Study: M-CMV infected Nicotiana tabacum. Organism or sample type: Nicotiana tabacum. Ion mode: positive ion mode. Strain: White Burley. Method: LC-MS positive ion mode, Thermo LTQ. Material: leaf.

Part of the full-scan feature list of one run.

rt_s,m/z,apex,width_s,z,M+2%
1,296.8,2.6e4,2,-,-
31,419.4,1.4e4,3,-,-
31,381.6,2.2e4,3,-,-
31,576.9,1.9e4,2,-,-
31,499.1,1.6e4,2,-,-
31,366.0,1.5e4,3,-,-
31,306.1,1.5e4,3,-,-
31,597.0,1.5e4,3,-,-
31,570.8,1.3e4,2,-,-
32,417.8,2.8e4,5,-,-
32,598.4,1.9e4,2,-,-
32,599.9,1.8e4,5,-,-
32,642.9,1.6e4,2,-,-
32,533.3,1.4e4,2,-,-
32,183.1,5.5e4,2,-,-
32,430.7,3.3e4,4,-,-
32,575.0,3.1e4,6,-,-
32,667.0,3.1e4,4,-,-
32,445.1,3.0e4,3,-,-
32,531.7,2.8e4,3,-,-
32,482.3,2.7e4,4,-,-
32,407.9,2.3e4,3,-,-
32,519.9,1.7e4,3,-,-
32,274.1,1.7e4,4,-,-
32,273.0,1.7e4,2,-,-
32,225.0,1.7e4,3,-,-
32,377.9,1.7e4,2,-,-
32,527.0,1.4e4,2,-,-
32,862.6,1.4e4,3,-,-
32,301.9,1.3e4,3,-,-
32,410.2,1.3e4,3,-,-
32,582.4,1.3e4,3,-,-
33,364.4,6.9e4,5,-,-
33,537.8,3.9e4,7,-,-
33,480.4,3.6e4,5,-,-
33,531.1,3.6e4,6,-,-
33,519.0,3.1e4,6,-,-
33,687.0,3.1e4,2,-,-
33,188.0,2.8e4,5,-,-
33,552.9,2.7e4,3,-,-
33,231.0,2.7e4,6,-,-
33,737.0,2.6e4,3,-,-
33,540.9,2.6e4,3,-,-
33,781.0,2.5e4,6,-,-
33,715.4,2.5e4,4,-,-
33,497.0,2.3e4,7,-,-
33,969.0,2.2e4,3,-,-
33,380.4,2.2e4,3,-,-
33,374.6,2.2e4,4,-,-
33,769.6,2.1e4,2,-,-
33,226.6,1.9e4,3,-,-
33,790.1,1.8e4,6,-,-
33,778.2,1.8e4,3,-,-
33,648.2,1.2e4,3,-,-
33,243.1,1.2e4,4,-,-
33,161.0,4.6e4,4,-,-
33,198.9,4.5e4,3,-,-
33,503.8,4.0e4,4,-,-
33,574.2,4.0e4,4,-,-
33,674.9,4.0e4,4,-,-
33,362.0,3.8e4,5,-,-
33,254.2,3.7e4,5,-,-
33,821.1,3.7e4,4,-,-
33,427.2,3.6e4,5,-,-
33,452.6,3.3e4,4,-,-
33,458.2,3.1e4,5,-,-
33,432.7,3.1e4,6,-,-
33,779.6,3.0e4,3,-,-
33,488.4,2.9e4,3,-,-
33,196.7,2.8e4,4,-,-
33,536.2,2.5e4,6,-,-
33,501.9,2.5e4,4,-,-
33,898.4,2.5e4,4,-,-
33,414.4,2.5e4,4,-,-
33,605.3,2.4e4,3,-,-
33,678.7,2.3e4,3,-,-
33,931.0,2.3e4,3,-,-
33,408.8,2.3e4,5,-,-
33,447.8,2.2e4,3,-,-
33,661.8,2.1e4,3,-,-
33,422.0,2.0e4,2,-,-
33,672.4,1.9e4,4,-,-
33,929.0,1.8e4,3,1,-
33,637.4,1.8e4,2,-,-
33,268.7,1.8e4,2,-,-
33,302.9,1.7e4,3,-,-
33,296.9,1.6e4,5,-,-
33,483.5,1.5e4,2,-,-
33,320.2,1.5e4,4,-,-
33,274.9,1.3e4,4,-,-
34,264.0,7.0e4,4,-,-
34,192.8,6.8e4,6,-,-
34,346.6,4.7e4,6,-,-
34,260.9,4.5e4,3,-,-
34,514.1,4.0e4,4,-,-
34,417.4,3.9e4,6,-,-
34,379.7,3.5e4,5,-,-
34,208.2,3.4e4,3,-,-
34,566.8,3.2e4,2,-,-
34,475.9,3.1e4,6,-,-
34,390.7,3.0e4,5,-,-
34,721.9,2.8e4,4,1,-
34,782.2,2.8e4,3,-,-
34,704.1,2.7e4,6,-,-
34,288.0,2.5e4,4,-,-
34,745.0,2.4e4,6,-,-
34,854.7,2.4e4,6,-,-
34,330.9,2.3e4,3,-,-
34,560.8,2.2e4,4,-,-
34,383.2,2.2e4,3,-,-
34,803.0,2.2e4,3,-,-
34,238.0,2.1e4,6,-,-
34,626.0,2.0e4,5,-,-
34,547.9,2.0e4,3,-,-
34,270.9,1.9e4,3,-,-
34,484.6,1.8e4,4,-,-
34,522.3,1.7e4,4,-,-
34,872.9,1.6e4,4,-,-
34,492.3,1.5e4,3,-,-
34,470.2,1.4e4,3,-,-
34,289.0,1.3e4,3,-,-
34,182.8,6.7e4,3,-,-
34,252.1,6.6e4,5,-,-
34,177.9,5.3e4,5,-,-
34,160.0,4.6e4,5,-,-
34,904.9,3.5e4,4,-,-
34,174.0,3.4e4,4,-,-
34,643.7,3.4e4,2,-,-
34,653.8,3.1e4,7,-,-
34,350.7,3.1e4,5,-,-
34,565.3,3.0e4,4,-,-
34,415.0,2.9e4,3,-,-
34,979.8,2.9e4,3,-,-
34,738.4,2.8e4,5,-,-
34,660.8,2.8e4,5,-,-
34,392.1,2.7e4,4,-,-
34,436.8,2.6e4,3,-,-
34,742.3,2.6e4,4,-,-
34,375.6,2.6e4,3,-,-
34,553.4,2.6e4,3,-,-
34,666.4,2.5e4,3,-,-
34,602.5,2.5e4,6,-,-
34,702.1,2.4e4,5,-,-
34,467.2,2.3e4,3,-,-
34,161.9,2.3e4,5,-,-
34,497.9,2.3e4,3,-,-
34,469.2,2.2e4,4,-,-
34,724.0,2.2e4,4,-,-
34,359.7,2.2e4,3,-,-
34,940.7,2.1e4,9,-,-
34,860.3,2.1e4,3,-,-
34,561.6,1.9e4,4,-,-
34,830.2,1.8e4,5,-,-
34,760.2,1.8e4,3,-,-
34,886.5,1.8e4,7,-,-
34,389.0,1.7e4,6,-,-
34,442.1,1.7e4,7,-,-
34,499.8,1.7e4,4,-,-
34,939.0,1.2e4,5,-,-
34,252.6,6.7e4,4,-,-
34,445.3,6.3e4,5,1,-
34,515.1,6.2e4,2,1,-
34,539.2,5.4e4,2,-,-
34,198.8,5.2e4,5,-,-
34,473.9,5.1e4,4,-,-
34,688.9,5.0e4,5,1,-
34,276.8,4.1e4,3,-,-
34,416.8,4.0e4,6,-,-
34,142.1,3.9e4,2,-,-
34,594.4,3.8e4,3,-,-
34,660.0,3.8e4,4,-,-
34,756.3,3.7e4,4,1,-
34,416.1,3.7e4,2,-,-
34,682.2,3.7e4,3,-,-
34,175.9,3.6e4,5,-,-
34,670.7,3.6e4,3,-,-
34,582.1,3.6e4,3,1,-
34,694.3,3.6e4,2,-,-
34,733.4,3.5e4,2,1,-
34,451.1,3.5e4,4,-,-
34,558.3,3.4e4,5,-,-
34,382.5,3.4e4,4,-,-
34,580.9,3.3e4,5,-,-
34,608.6,3.1e4,2,-,-
34,306.7,3.1e4,5,-,-
34,402.7,3.0e4,6,-,-
34,206.0,3.0e4,4,-,-
34,736.6,2.9e4,3,-,-
34,751.0,2.9e4,3,-,-
34,545.7,2.8e4,6,-,-
34,564.9,2.8e4,5,-,-
34,649.2,2.7e4,5,-,-
34,926.5,2.7e4,3,-,-
34,366.5,2.7e4,4,-,-
34,376.5,2.6e4,6,-,-
34,266.8,2.6e4,3,-,-
34,822.0,2.6e4,4,-,-
34,289.5,2.6e4,2,-,-
34,617.4,2.5e4,3,-,-
34,389.6,2.5e4,3,-,-
34,411.8,2.4e4,2,-,-
34,731.6,2.3e4,3,-,-
34,623.1,2.3e4,5,-,-
34,889.5,2.2e4,2,-,-
34,655.8,2.2e4,3,-,-
34,403.7,2.1e4,5,-,-
34,525.2,2.1e4,5,-,-
34,622.2,2.0e4,6,-,-
34,544.3,2.0e4,5,-,-
34,267.9,1.9e4,5,-,-
34,493.5,1.9e4,5,-,-
34,423.2,1.8e4,6,-,-
34,638.0,1.8e4,5,-,-
34,868.4,1.8e4,4,-,-
34,765.8,1.7e4,4,-,-
34,562.4,1.7e4,4,-,-
34,813.8,1.6e4,3,-,-
34,934.8,1.5e4,4,-,-
34,984.2,1.4e4,3,-,-
34,240.0,1.4e4,4,-,-
35,475.0,6.4e4,4,-,-
35,517.0,5.7e4,2,-,-
35,264.8,5.6e4,4,-,-
35,695.0,5.4e4,1,-,-
35,545.2,5.4e4,4,-,-
35,304.7,5.3e4,6,1,-
35,363.2,5.2e4,6,-,-
35,611.4,4.7e4,2,1,-
35,430.9,4.7e4,2,-,-
35,444.0,4.6e4,3,-,-
35,360.5,4.6e4,6,-,-
35,349.7,4.4e4,5,-,-
35,768.0,4.3e4,5,-,-
35,717.7,4.3e4,2,-,-
35,704.9,4.1e4,2,1,-
35,559.1,4.1e4,3,1,-
35,589.9,3.9e4,5,-,-
35,603.1,3.9e4,4,-,-
35,566.0,3.9e4,5,-,-
35,567.6,3.8e4,4,-,-
35,552.3,3.8e4,2,-,-
35,425.4,3.8e4,5,-,-
35,753.2,3.6e4,3,-,-
35,616.7,3.6e4,3,-,-
35,446.4,3.4e4,3,-,-
35,726.1,3.4e4,4,1,-
35,438.9,3.3e4,6,-,-
35,466.4,3.2e4,4,-,-
35,481.4,3.2e4,5,-,-
35,401.7,3.2e4,5,-,-
35,719.9,3.2e4,5,-,-
35,803.7,3.2e4,3,-,-
35,546.5,3.2e4,2,-,-
35,675.8,3.1e4,4,-,-
35,729.9,3.1e4,3,-,-
35,266.0,3.1e4,6,-,-
35,676.5,3.1e4,3,-,-
35,713.0,3.0e4,4,-,-
35,508.9,3.0e4,2,-,-
35,365.4,3.0e4,4,-,-
35,609.7,3.0e4,4,-,-
35,479.1,3.0e4,2,-,-
35,845.2,2.9e4,2,-,-
35,668.6,2.9e4,7,-,-
35,684.0,2.9e4,3,-,-
35,238.8,2.8e4,7,-,-
35,685.9,2.8e4,2,-,-
35,725.0,2.8e4,3,-,-
35,652.0,2.7e4,5,-,-
35,817.2,2.7e4,4,-,-
35,333.8,2.6e4,2,-,-
35,664.2,2.6e4,4,-,-
35,332.9,2.6e4,3,-,-
35,529.9,2.6e4,7,-,-
35,599.1,2.6e4,3,-,-
35,679.5,2.5e4,6,-,-
35,824.0,2.5e4,2,-,-
35,809.0,2.5e4,4,-,-
35,388.6,2.5e4,3,-,-
35,913.8,2.4e4,4,-,-
35,462.0,2.3e4,5,-,-
35,455.0,2.3e4,3,-,-
35,400.1,2.3e4,4,-,-
35,576.1,2.2e4,4,-,-
35,554.0,2.1e4,6,-,-
35,543.0,2.1e4,6,-,-
35,526.4,2.1e4,3,-,-
35,970.8,2.0e4,4,-,-
35,966.6,2.0e4,4,-,-
35,334.8,2.0e4,5,-,-
35,729.5,2.0e4,5,-,-
35,746.1,1.9e4,5,-,-
35,875.6,1.9e4,4,-,-
35,419.7,1.8e4,2,-,-
35,924.4,1.8e4,5,-,-
35,805.8,1.8e4,3,-,-
35,633.1,1.8e4,5,-,-
35,470.6,1.4e4,3,-,-
35,969.6,1.4e4,5,-,-
35,199.8,1.3e4,5,-,-
35,771.6,1.3e4,5,-,-
35,573.0,5.1e4,6,-,-
35,490.6,4.6e4,3,-,-
35,588.9,4.5e4,8,-,-
35,532.1,4.4e4,5,-,-
35,715.9,4.2e4,4,-,-
35,644.7,3.7e4,3,1,-
35,600.7,3.7e4,4,-,-
35,431.8,3.7e4,5,-,-
35,513.0,3.5e4,6,-,-
35,832.7,3.4e4,5,-,-
35,673.0,3.3e4,3,-,-
35,460.0,3.1e4,6,-,-
35,424.0,3.0e4,5,-,-
35,739.6,2.8e4,3,1,-
35,538.3,2.7e4,4,-,-
35,434.8,2.5e4,3,-,-
35,820.2,2.5e4,5,-,-
35,189.9,2.5e4,2,-,-
35,618.3,2.3e4,3,-,-
35,577.4,2.3e4,4,-,-
35,642.2,2.2e4,2,-,-
35,652.9,2.2e4,6,-,-
35,523.0,2.1e4,3,-,-
35,485.1,2.1e4,4,-,-
35,840.0,1.9e4,4,-,-
35,755.3,1.9e4,4,-,-
35,699.2,1.8e4,6,-,-
35,743.9,1.8e4,6,-,-
35,369.3,1.8e4,2,-,-
35,786.2,1.7e4,4,-,-
35,621.7,1.7e4,3,-,-
35,693.4,1.6e4,4,-,-
35,709.4,1.6e4,3,-,-
35,807.8,1.5e4,4,-,-
35,393.8,1.4e4,5,-,-
35,215.0,1.3e4,3,-,-
36,557.0,3.9e4,3,-,-
36,859.4,3.3e4,5,-,-
36,255.0,3.3e4,6,-,-
36,718.1,3.1e4,6,-,-
36,495.4,3.0e4,4,-,-
36,659.0,2.9e4,6,-,-
36,377.8,2.9e4,3,-,-
36,848.9,2.6e4,4,-,-
36,145.0,2.5e4,4,-,-
36,429.4,2.5e4,3,-,-
36,628.1,2.5e4,5,-,-
36,605.6,2.4e4,3,-,-
36,956.4,2.4e4,5,-,-
36,610.3,2.4e4,5,-,-
36,486.0,2.3e4,3,-,-
36,682.7,2.2e4,9,-,-
36,687.8,2.2e4,4,-,-
36,476.7,2.1e4,4,-,-
36,646.9,2.1e4,2,-,-
36,534.2,2.1e4,3,-,-
36,758.1,1.9e4,3,-,-
36,774.1,1.9e4,4,-,-
36,371.0,1.8e4,6,-,-
36,916.5,1.4e4,5,-,-
36,186.9,4.9e4,3,-,-
36,188.9,4.5e4,5,-,-
36,301.0,3.3e4,3,-,-
36,804.8,3.2e4,4,-,-
36,453.2,2.5e4,6,-,-
36,482.9,2.3e4,2,-,-
36,643.0,2.2e4,3,-,-
36,185.9,3.9e4,6,-,-
36,298.9,3.6e4,3,-,-
36,367.1,2.6e4,4,-,-
37,504.7,6.0e4,3,-,-
37,656.4,5.8e4,3,-,-
37,317.2,3.9e4,5,-,-
37,406.8,3.7e4,1,-,-
37,742.0,3.2e4,3,-,-
37,506.8,2.6e4,2,-,-
37,824.8,2.2e4,3,-,-
37,878.2,4.2e4,5,-,-
37,798.5,3.1e4,6,-,-
37,964.3,3.0e4,2,-,-
37,99.0,2.8e4,4,-,-
37,862.6,2.5e4,2,1,-
37,962.2,2.4e4,3,-,-
37,762.8,1.8e4,2,-,-
37,921.6,1.4e4,2,-,-
37,491.0,1.4e4,4,-,-
37,662.6,1.4e4,3,-,-
37,737.5,1.3e4,3,-,-
38,796.6,6.8e4,2,1,-
38,694.6,6.4e4,2,-,-
38,796.0,6.0e4,3,-,-
38,546.8,5.8e4,2,1,-
38,711.9,5.7e4,4,-,-
38,610.7,5.7e4,2,-,-
38,548.9,5.2e4,2,-,-
38,342.9,4.9e4,2,1,28
38,778.5,4.8e4,2,-,-
38,259.0,4.7e4,2,-,-
38,297.0,4.5e4,1,-,-
